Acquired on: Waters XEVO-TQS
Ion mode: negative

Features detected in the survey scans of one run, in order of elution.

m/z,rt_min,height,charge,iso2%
284.424,16.97,3.7e6,-,-
178.477,16.97,3.6e6,-,-
140.642,16.97,3.5e6,-,-
283.912,16.97,3.3e6,-,-
269.508,16.97,3.0e6,-,-
142.691,16.97,2.9e6,-,-
325.969,17.01,3.4e6,-,-
155.302,17.01,2.7e6,-,-
309.901,17.06,3.5e6,-,-
293.514,17.06,3.0e6,-,-
221.113,17.10,4.0e6,-,-
269.316,17.10,3.7e6,-,-
277.254,17.10,3.2e6,-,-
140.578,17.10,2.9e6,-,-
235.132,17.15,4.0e6,-,-
116.570,17.19,3.9e6,-,-
141.218,17.19,3.8e6,-,-
117.211,17.19,3.6e6,-,-
339.795,17.19,3.5e6,-,-
340.115,17.19,3.5e6,-,-
340.180,17.19,3.0e6,-,-
340.051,17.19,2.9e6,-,-
340.372,17.19,2.6e6,-,-
138.081,17.23,3.9e6,-,-
234.876,17.23,3.8e6,-,-
294.858,17.23,3.3e6,-,-
308.813,17.23,3.3e6,-,-
137.633,17.23,3.2e6,-,-
184.751,17.23,3.0e6,-,-
326.033,17.28,3.6e6,-,-
169.258,17.28,3.2e6,-,-
287.945,17.32,2.8e6,-,-
240.637,17.32,2.3e6,-,-
151.205,17.37,4.1e6,-,-
338.515,17.37,3.8e6,-,-
337.299,17.37,3.8e6,-,-
238.845,17.37,3.5e6,-,-
140.706,17.41,4.1e6,-,-
253.185,17.41,3.7e6,-,-
168.682,17.41,3.7e6,-,-
221.177,17.41,3.7e6,-,-
255.873,17.41,3.5e6,-,-
294.666,17.41,3.4e6,-,-
310.157,17.41,3.4e6,-,-
269.444,17.41,3.4e6,-,-
396.894,17.41,2.8e6,-,-
150.757,17.45,3.7e6,-,-
276.550,17.45,3.2e6,-,-
168.618,17.45,3.1e6,-,-
212.918,17.45,3.0e6,-,-
336.659,17.45,3.0e6,-,-
264.579,17.45,3.0e6,-,-
339.667,17.45,2.8e6,-,-
266.500,17.50,4.3e6,-,-
284.488,17.50,4.0e6,-,-
150.693,17.50,3.5e6,-,-
268.740,17.50,3.4e6,-,-
157.415,17.50,3.3e6,-,-
325.713,17.50,3.2e6,-,-
255.809,17.50,3.2e6,-,-
213.174,17.50,2.7e6,-,-
336.723,17.54,4.1e6,-,-
155.174,17.54,3.9e6,-,-
277.126,17.54,3.2e6,-,-
220.856,17.54,3.1e6,-,-
278.919,17.58,3.8e6,-,-
325.777,17.58,3.4e6,-,-
326.225,17.63,3.7e6,-,-
295.114,17.63,3.5e6,-,-
77.197,17.63,3.0e6,-,-
142.627,17.63,2.8e6,-,-
178.477,17.67,4.0e6,-,-
315.086,17.67,3.2e6,-,-
255.745,17.72,3.9e6,-,-
224.890,17.72,2.9e6,-,-
295.050,17.76,3.4e6,-,-
184.687,17.76,2.9e6,-,-
212.854,17.76,2.7e6,-,-
137.889,17.80,4.1e6,-,-
268.676,17.80,3.3e6,-,-
140.578,17.80,2.7e6,-,-
264.579,17.85,4.1e6,-,-
220.920,17.85,4.0e6,-,-
252.992,17.85,3.7e6,-,-
213.174,17.89,4.1e6,-,-
171.435,17.89,3.7e6,-,-
281.479,17.89,3.2e6,-,-
274.502,17.89,2.9e6,-,-
325.841,17.89,2.9e6,-,-
138.145,17.94,3.9e6,-,-
294.858,17.94,3.6e6,-,-
249.088,17.94,2.4e6,-,-
314.702,17.98,4.1e6,-,-
337.235,17.98,3.6e6,-,-
179.437,17.98,3.3e6,-,-
154.534,17.98,2.8e6,-,-
256.065,18.02,4.0e6,-,-
307.149,18.02,3.4e6,-,-
252.928,18.07,2.8e6,-,-
241.470,18.11,4.0e6,-,-
325.969,18.11,3.8e6,-,-
241.918,18.11,3.6e6,-,-
241.534,18.11,3.1e6,-,-
225.146,18.11,2.7e6,-,-
141.218,18.16,3.4e6,-,-
76.557,18.16,3.2e6,-,-
276.550,18.16,2.7e6,-,-
294.986,18.20,3.5e6,-,-
336.659,18.20,3.5e6,-,-
353.174,18.20,2.8e6,-,-
154.726,18.24,3.9e6,-,-
311.950,18.24,3.4e6,-,-
184.751,18.24,3.2e6,-,-
239.101,18.24,3.1e6,-,-
338.515,18.29,4.1e6,-,-
265.411,18.29,4.1e6,-,-
325.713,18.29,3.7e6,-,-
77.133,18.29,3.4e6,-,-
309.325,18.29,2.5e6,-,-
295.050,18.33,3.8e6,-,-
310.029,18.33,3.7e6,-,-
337.043,18.37,3.5e6,-,-
310.349,18.37,3.2e6,-,-
275.334,18.37,2.9e6,-,-
150.565,18.37,2.5e6,-,-
118.619,18.42,3.5e6,-,-
158.823,18.42,3.2e6,-,-
255.745,18.46,4.2e6,-,-
212.918,18.46,3.5e6,-,-
336.851,18.46,3.4e6,-,-
221.113,18.51,4.1e6,-,-
138.081,18.51,3.9e6,-,-
76.941,18.51,3.7e6,-,-
325.841,18.51,3.2e6,-,-
280.711,18.51,3.2e6,-,-
284.488,18.51,3.1e6,-,-
339.667,18.51,2.7e6,-,-
281.351,18.55,4.3e6,-,-
280.647,18.55,4.3e6,-,-
294.794,18.55,3.4e6,-,-
225.082,18.59,4.2e6,-,-
326.033,18.59,3.7e6,-,-
212.726,18.64,3.7e6,-,-
309.709,18.64,3.1e6,-,-
217.272,18.64,2.8e6,-,-
168.618,18.68,3.7e6,-,-
241.790,18.68,3.6e6,-,-
255.809,18.73,4.2e6,-,-
284.104,18.73,4.0e6,-,-
276.550,18.73,3.9e6,-,-
253.121,18.73,3.6e6,-,-
309.517,18.73,3.0e6,-,-
277.062,18.77,4.1e6,-,-
76.749,18.77,4.0e6,-,-
137.633,18.77,3.3e6,-,-
283.784,18.77,3.3e6,-,-
277.254,18.77,3.2e6,-,-
256.065,18.81,4.1e6,-,-
241.982,18.81,3.9e6,-,-
327.121,18.81,3.6e6,-,-
309.133,18.81,3.1e6,-,-
311.630,18.86,4.3e6,-,-
140.642,18.86,3.6e6,-,-
337.043,18.86,3.2e6,-,-
226.746,18.90,4.1e6,-,-
220.920,18.90,3.5e6,-,-
170.603,18.95,4.2e6,-,-
256.129,18.95,4.0e6,-,-
281.415,18.95,3.6e6,-,-
151.269,18.95,3.5e6,-,-
324.496,18.95,3.0e6,-,-
159.143,18.95,2.8e6,-,-
275.270,18.99,3.9e6,-,-
94.739,18.99,3.3e6,-,-
76.621,18.99,3.0e6,-,-
224.890,18.99,2.7e6,-,-
143.331,19.03,4.3e6,-,-
213.238,19.03,4.0e6,-,-
269.444,19.03,3.7e6,-,-
310.477,19.03,3.7e6,-,-
133.472,19.03,3.6e6,-,-
267.652,19.03,3.3e6,-,-
239.037,19.08,3.6e6,-,-
308.749,19.08,3.4e6,-,-
239.101,19.08,3.4e6,-,-
277.318,19.08,2.9e6,-,-
196.530,19.12,3.6e6,-,-
116.442,19.12,3.5e6,-,-
233.212,19.12,3.4e6,-,-
339.603,19.17,4.2e6,-,-
137.953,19.17,4.2e6,-,-
198.707,19.17,3.9e6,-,-
226.682,19.17,3.2e6,-,-
336.787,19.17,3.0e6,-,-
77.069,19.21,4.0e6,-,-
241.534,19.21,3.7e6,-,-
309.837,19.25,3.9e6,-,-
277.254,19.25,3.9e6,-,-
77.005,19.25,3.7e6,-,-
325.905,19.30,3.4e6,-,-
295.178,19.34,4.0e6,-,-
284.488,19.34,3.5e6,-,-
118.619,19.34,3.3e6,-,-
337.171,19.34,3.0e6,-,-
325.969,19.34,2.9e6,-,-
294.986,19.38,3.9e6,-,-
311.950,19.38,3.9e6,-,-
94.867,19.38,3.5e6,-,-
155.238,19.38,3.3e6,-,-
225.146,19.38,3.1e6,-,-
326.097,19.43,4.1e6,-,-
253.121,19.43,3.5e6,-,-
207.925,19.43,2.8e6,-,-
281.415,19.47,4.2e6,-,-
326.225,19.52,4.0e6,-,-
170.603,19.52,3.6e6,-,-
201.011,19.52,3.6e6,-,-
178.477,19.52,3.4e6,-,-
276.550,19.56,4.1e6,-,-
274.502,19.56,3.8e6,-,-
269.444,19.56,3.7e6,-,-
309.581,19.56,3.6e6,-,-
280.711,19.56,3.3e6,-,-
337.427,19.56,3.0e6,-,-
154.918,19.60,4.2e6,-,-
241.982,19.60,3.6e6,-,-
134.432,19.60,3.1e6,-,-
308.877,19.60,2.7e6,-,-
150.629,19.65,3.6e6,-,-
138.145,19.65,3.5e6,-,-
154.790,19.65,3.2e6,-,-
326.353,19.65,3.0e6,-,-
297.483,19.65,2.8e6,-,-
172.843,19.69,4.1e6,-,-
221.241,19.69,3.7e6,-,-
337.235,19.69,3.6e6,-,-
220.728,19.69,3.4e6,-,-
154.598,19.69,3.3e6,-,-
255.873,19.74,3.9e6,-,-
325.841,19.74,3.4e6,-,-
95.059,19.78,4.0e6,-,-
76.813,19.78,4.0e6,-,-
172.587,19.78,3.3e6,-,-
240.573,19.78,3.1e6,-,-
138.209,19.78,3.0e6,-,-
269.316,19.82,4.2e6,-,-
221.113,19.82,4.1e6,-,-
255.745,19.82,3.6e6,-,-
295.242,19.82,2.8e6,-,-
158.695,19.87,4.0e6,-,-
337.171,19.87,3.9e6,-,-
213.046,19.87,3.7e6,-,-
238.909,19.87,3.6e6,-,-
310.477,19.87,3.4e6,-,-
172.651,19.87,3.2e6,-,-
252.864,19.87,3.1e6,-,-
242.302,19.87,2.7e6,-,-
158.631,19.91,3.4e6,-,-
326.033,19.91,3.3e6,-,-
141.282,19.96,3.8e6,-,-
325.777,19.96,3.0e6,-,-
295.178,19.96,2.8e6,-,-
294.922,20.00,3.9e6,-,-
336.979,20.00,3.8e6,-,-
220.920,20.00,3.8e6,-,-
312.142,20.00,3.6e6,-,-
241.790,20.04,4.0e6,-,-
242.046,20.04,3.9e6,-,-
256.129,20.04,3.7e6,-,-
94.867,20.04,3.6e6,-,-
242.366,20.04,3.2e6,-,-
255.809,20.04,3.1e6,-,-
150.757,20.09,4.2e6,-,-
256.065,20.09,4.0e6,-,-
137.697,20.09,3.9e6,-,-
158.567,20.09,3.7e6,-,-
197.298,20.09,3.6e6,-,-
241.534,20.09,3.5e6,-,-
277.254,20.09,2.9e6,-,-
253.313,20.09,2.8e6,-,-
140.642,20.13,4.2e6,-,-
151.269,20.13,4.0e6,-,-
168.554,20.13,3.2e6,-,-
283.912,20.18,4.2e6,-,-
135.392,20.18,3.7e6,-,-
220.792,20.18,3.2e6,-,-
309.005,20.18,2.8e6,-,-
337.043,20.22,4.0e6,-,-
213.303,20.22,3.3e6,-,-
269.444,20.22,3.2e6,-,-
232.892,20.22,3.2e6,-,-
150.629,20.22,3.2e6,-,-
226.682,20.22,3.1e6,-,-
159.079,20.26,3.9e6,-,-
76.685,20.26,3.1e6,-,-
200.755,20.31,3.5e6,-,-
294.986,20.31,3.4e6,-,-
276.614,20.31,3.3e6,-,-
159.143,20.35,4.0e6,-,-
274.502,20.35,3.9e6,-,-
138.145,20.35,3.5e6,-,-
284.104,20.35,3.1e6,-,-
267.908,20.35,2.9e6,-,-
172.779,20.39,4.2e6,-,-
115.226,20.39,3.9e6,-,-
337.107,20.39,3.6e6,-,-
151.333,20.39,2.8e6,-,-
312.334,20.44,4.1e6,-,-
140.578,20.44,3.8e6,-,-
275.270,20.44,3.7e6,-,-
234.492,20.44,3.3e6,-,-
239.229,20.44,3.2e6,-,-
157.415,20.48,3.4e6,-,-
94.739,20.48,3.4e6,-,-
172.651,20.48,3.4e6,-,-
239.165,20.48,3.3e6,-,-
155.046,20.48,3.3e6,-,-
221.241,20.48,3.2e6,-,-
221.305,20.53,4.0e6,-,-
235.260,20.53,3.6e6,-,-
310.413,20.57,3.7e6,-,-
156.583,20.57,3.6e6,-,-
311.950,20.57,2.8e6,-,-
294.858,20.61,3.3e6,-,-
267.780,20.61,3.1e6,-,-
284.168,20.61,3.0e6,-,-
312.078,20.61,3.0e6,-,-
238.845,20.61,2.8e6,-,-
280.711,20.66,4.0e6,-,-
151.269,20.66,3.3e6,-,-
196.530,20.66,2.9e6,-,-
240.637,20.70,4.2e6,-,-
309.197,20.70,3.3e6,-,-
184.751,20.70,3.0e6,-,-
241.662,20.70,2.7e6,-,-
276.806,20.75,4.3e6,-,-
268.036,20.75,3.5e6,-,-
268.100,20.75,3.4e6,-,-
232.828,20.75,3.4e6,-,-
297.419,20.75,2.8e6,-,-
249.088,20.75,2.7e6,-,-
154.918,20.75,2.4e6,-,-
283.784,20.79,3.4e6,-,-
198.707,20.83,4.2e6,-,-
151.077,20.83,3.3e6,-,-
325.777,20.83,3.3e6,-,-
311.694,20.83,2.6e6,-,-
94.995,20.88,3.2e6,-,-
76.877,20.88,2.3e6,-,-
142.819,20.92,4.1e6,-,-
119.259,20.92,3.0e6,-,-
62.344,20.97,4.2e6,-,-
281.287,20.97,4.2e6,-,-
227.450,20.97,4.2e6,-,-
256.193,20.97,3.9e6,-,-
256.257,20.97,3.8e6,-,-
245.951,20.97,3.7e6,-,-
242.238,20.97,3.4e6,-,-
158.567,20.97,3.3e6,-,-
155.046,20.97,3.1e6,-,-
284.104,20.97,2.8e6,-,-
311.566,21.01,4.1e6,-,-
184.815,21.01,4.0e6,-,-
326.289,21.01,2.8e6,-,-
212.918,21.05,3.9e6,-,-
168.554,21.05,3.9e6,-,-
311.886,21.05,3.7e6,-,-
232.892,21.05,3.0e6,-,-
154.662,21.05,2.5e6,-,-
326.033,21.10,3.6e6,-,-
256.001,21.10,3.2e6,-,-
326.161,21.10,3.2e6,-,-
274.437,21.10,3.0e6,-,-
267.844,21.14,3.9e6,-,-
213.046,21.14,3.9e6,-,-
186.095,21.14,3.7e6,-,-
226.746,21.14,3.4e6,-,-
268.164,21.14,3.1e6,-,-
294.858,21.14,3.0e6,-,-
168.618,21.19,3.6e6,-,-
116.442,21.19,3.4e6,-,-
283.912,21.19,3.0e6,-,-
241.854,21.19,2.3e6,-,-
242.046,21.23,4.2e6,-,-
220.856,21.23,4.1e6,-,-
312.206,21.23,3.1e6,-,-
185.839,21.23,2.9e6,-,-
241.726,21.23,2.3e6,-,-
221.241,21.27,3.6e6,-,-
143.331,21.27,3.5e6,-,-
326.225,21.27,3.4e6,-,-
268.100,21.27,3.3e6,-,-
245.439,21.27,3.3e6,-,-
256.321,21.27,3.0e6,-,-
292.554,21.27,2.6e6,-,-
256.897,21.32,4.1e6,-,-
234.492,21.32,4.0e6,-,-
336.851,21.32,3.8e6,-,-
350.998,21.32,2.6e6,-,-
138.145,21.36,3.8e6,-,-
